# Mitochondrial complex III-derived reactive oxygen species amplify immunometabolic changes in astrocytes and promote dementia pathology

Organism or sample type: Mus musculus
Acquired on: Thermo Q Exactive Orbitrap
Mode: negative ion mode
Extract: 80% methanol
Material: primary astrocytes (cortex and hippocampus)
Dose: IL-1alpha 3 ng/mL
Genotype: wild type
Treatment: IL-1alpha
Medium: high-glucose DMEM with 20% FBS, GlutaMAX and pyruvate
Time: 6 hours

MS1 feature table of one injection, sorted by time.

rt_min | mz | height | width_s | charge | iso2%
12.18 | 322.114 | 8.1e4 | 10 | - | -
12.18 | 638.126 | 6.4e4 | 6 | - | -
12.18 | 322.044 | 5.7e4 | 12 | - | -
12.18 | 87.045 | 5.1e4 | 18 | - | -
12.18 | 163.040 | 4.3e4 | 27 | - | -
12.18 | 302.064 | 4.1e4 | 21 | - | -
12.18 | 769.072 | 2.9e4 | 6 | - | -
12.18 | 150.002 | 2.5e4 | 11 | - | -
12.20 | 476.074 | 1.2e5 | 6 | - | -
12.20 | 380.026 | 1.1e5 | 9 | - | -
12.20 | 342.956 | 7.9e4 | 6 | - | -
12.20 | 817.110 | 7.9e4 | 7 | - | -
12.20 | 402.922 | 4.6e4 | 6 | - | -
12.22 | 247.039 | 3.6e5 | 10 | - | -
12.22 | 341.004 | 2.7e5 | 10 | - | -
12.22 | 417.037 | 2.4e5 | 5 | - | -
12.22 | 228.957 | 2.0e5 | 6 | - | -
12.22 | 331.043 | 1.2e5 | 6 | - | -
12.22 | 460.086 | 1.1e5 | 7 | - | -
12.22 | 335.157 | 1.1e5 | 11 | - | -
12.22 | 684.050 | 9.1e4 | 6 | - | -
12.22 | 688.064 | 7.9e4 | 6 | - | -
12.22 | 201.051 | 5.0e4 | 11 | - | -
12.22 | 332.038 | 5.0e4 | 7 | - | -
12.22 | 183.041 | 4.9e4 | 41 | - | -
12.22 | 349.026 | 4.4e4 | 7 | - | -
12.22 | 172.098 | 3.6e4 | 16 | - | -
12.24 | 265.974 | 2.8e5 | 5 | - | -
12.24 | 726.033 | 2.2e5 | 5 | - | -
12.24 | 329.028 | 1.4e5 | 4 | - | -
12.24 | 151.521 | 1.1e5 | 6 | - | -
12.24 | 356.999 | 1.0e5 | 7 | - | -
12.24 | 248.957 | 7.6e4 | 6 | - | -
12.24 | 261.109 | 3.2e4 | 6 | - | -
12.26 | 132.946 | 3.5e5 | 5 | - | -
12.26 | 156.001 | 8.8e4 | 79 | - | -
12.26 | 257.033 | 8.3e4 | 11 | - | -
12.26 | 112.052 | 6.3e4 | 15 | - | -
12.26 | 135.031 | 4.3e4 | 22 | - | -
12.26 | 181.072 | 3.6e4 | 5 | - | -
